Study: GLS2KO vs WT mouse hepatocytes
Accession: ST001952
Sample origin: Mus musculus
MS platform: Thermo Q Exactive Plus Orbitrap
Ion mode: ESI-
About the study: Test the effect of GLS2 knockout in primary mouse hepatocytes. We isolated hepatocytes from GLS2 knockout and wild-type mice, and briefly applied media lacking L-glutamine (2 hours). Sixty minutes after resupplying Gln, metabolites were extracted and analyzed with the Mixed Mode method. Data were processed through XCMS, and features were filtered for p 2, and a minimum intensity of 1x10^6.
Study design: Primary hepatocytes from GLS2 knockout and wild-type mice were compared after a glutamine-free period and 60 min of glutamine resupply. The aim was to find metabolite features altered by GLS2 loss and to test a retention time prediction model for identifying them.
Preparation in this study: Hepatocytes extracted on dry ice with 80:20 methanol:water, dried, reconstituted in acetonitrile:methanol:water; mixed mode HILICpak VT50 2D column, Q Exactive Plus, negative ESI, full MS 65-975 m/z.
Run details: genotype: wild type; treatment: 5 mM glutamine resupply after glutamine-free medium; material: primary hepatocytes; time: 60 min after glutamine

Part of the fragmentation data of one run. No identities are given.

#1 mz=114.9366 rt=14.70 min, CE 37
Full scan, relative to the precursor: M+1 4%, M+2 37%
peak_mz	Relative
60.9247	23
64.0825	23
103.8949	20
114.9366	1000

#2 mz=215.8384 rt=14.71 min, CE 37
peak_mz	Relative
89.0686	20
100.1363	16
126.9055	452
184.0413	17
215.8384	1000

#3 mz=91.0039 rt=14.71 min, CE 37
peak_mz	Relative
58.7519	199
63.4745	196
69.5709	207
71.6715	1000

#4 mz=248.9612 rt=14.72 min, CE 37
peak_mz	Relative
98.9494	1000
112.9861	111
126.9054	98

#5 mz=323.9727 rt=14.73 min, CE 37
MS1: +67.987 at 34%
peak_mz	Relative
72.2750	56
126.9055	1000
251.9492	41

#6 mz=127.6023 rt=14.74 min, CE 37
peak_mz	Relative
69.9345	845
73.0746	1000
82.9034	837

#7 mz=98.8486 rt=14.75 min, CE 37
peak_mz	Relative
82.9544	1000

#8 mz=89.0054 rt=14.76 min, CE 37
peak_mz	Relative
66.7380	938
67.1879	1000
75.8648	932

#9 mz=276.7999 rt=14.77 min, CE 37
peak_mz	Relative
126.9053	1000
276.8002	909

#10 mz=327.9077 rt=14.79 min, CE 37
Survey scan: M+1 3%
peak_mz	Relative
71.1068	37
126.9054	1000

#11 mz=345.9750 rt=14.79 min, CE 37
peak_mz	Relative
52.1795	234
72.6268	229
77.3252	214
87.3048	268
100.9464	1000
104.5123	201

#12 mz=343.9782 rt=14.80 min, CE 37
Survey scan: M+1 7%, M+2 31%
peak_mz	Relative
71.2417	231
71.2453	85
85.6643	60
88.0764	49
98.3489	51
98.9494	1000
117.2736	57
146.6752	51

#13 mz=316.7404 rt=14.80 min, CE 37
peak_mz	Relative
73.0112	18
77.0731	14
112.9861	111
126.9052	178
243.9863	15
258.9851	14
296.7052	15
301.0047	13
316.7403	1000

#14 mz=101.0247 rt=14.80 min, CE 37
peak_mz	Relative
84.9514	1000

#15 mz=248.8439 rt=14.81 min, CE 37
peak_mz	Relative
98.9493	1000
112.9859	84
126.9055	112
248.8440	157

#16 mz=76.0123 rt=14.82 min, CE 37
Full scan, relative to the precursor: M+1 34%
peak_mz	Relative
66.1283	89
72.8077	165
76.0124	1000

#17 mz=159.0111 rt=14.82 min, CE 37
peak_mz	Relative
101.0055	1000
108.1150	142
109.8601	124
159.0111	575

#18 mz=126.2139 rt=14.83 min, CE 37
peak_mz	Relative
50.4318	224
62.5471	233
72.5083	277
72.5121	407
72.9436	236
88.1729	247
126.2135	1000

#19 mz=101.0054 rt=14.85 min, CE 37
peak_mz	Relative
84.9514	1000
101.0053	139

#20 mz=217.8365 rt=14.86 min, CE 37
peak_mz	Relative
59.9223	34
126.9052	460
213.8415	38
217.8365	1000

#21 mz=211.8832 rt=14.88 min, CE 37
peak_mz	Relative
126.9053	1000
136.2184	35
196.6684	34
211.8836	71

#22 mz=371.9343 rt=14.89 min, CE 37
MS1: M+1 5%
peak_mz	Relative
126.9054	1000

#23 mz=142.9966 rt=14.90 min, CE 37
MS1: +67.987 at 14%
peak_mz	Relative
73.0676	114
73.7690	88
75.0089	1000
115.5329	86
136.5742	73

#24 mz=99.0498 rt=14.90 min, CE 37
peak_mz	Relative
82.9544	1000

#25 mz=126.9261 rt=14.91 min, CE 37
peak_mz	Relative
126.9053	1000
127.0490	8

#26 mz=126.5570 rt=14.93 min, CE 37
peak_mz	Relative
126.9055	1000
127.0517	9

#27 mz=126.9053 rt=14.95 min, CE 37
peak_mz	Relative
126.9054	1000
127.0480	5

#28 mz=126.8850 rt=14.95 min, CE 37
peak_mz	Relative
126.9052	1000
127.0486	9

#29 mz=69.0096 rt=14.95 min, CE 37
peak_mz	Relative
68.2921	918
68.9958	915
69.0094	1000

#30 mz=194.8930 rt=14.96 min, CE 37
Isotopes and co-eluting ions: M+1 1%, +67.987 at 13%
peak_mz	Relative
126.9054	1000
194.8933	39

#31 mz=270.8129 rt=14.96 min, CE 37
peak_mz	Relative
126.9054	1000

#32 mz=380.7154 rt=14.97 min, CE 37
peak_mz	Relative
126.9054	1000
380.7151	108

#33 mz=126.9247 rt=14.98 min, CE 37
peak_mz	Relative
126.9055	1000
127.0495	9

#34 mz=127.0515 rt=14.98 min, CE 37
peak_mz	Relative
126.9055	1000
127.0499	11

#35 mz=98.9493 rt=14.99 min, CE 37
peak_mz	Relative
82.9543	40
98.9492	1000

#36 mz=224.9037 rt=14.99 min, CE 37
peak_mz	Relative
126.9055	1000

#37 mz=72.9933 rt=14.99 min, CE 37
peak_mz	Relative
54.3958	720
55.5639	604
67.0320	811
69.8729	629
72.9936	1000

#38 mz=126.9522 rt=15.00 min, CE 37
peak_mz	Relative
126.9054	1000
127.0482	7

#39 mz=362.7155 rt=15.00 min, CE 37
peak_mz	Relative
75.9257	54
89.9513	52
126.9056	1000
362.7159	818

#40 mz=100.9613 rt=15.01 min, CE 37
peak_mz	Relative
84.9516	1000
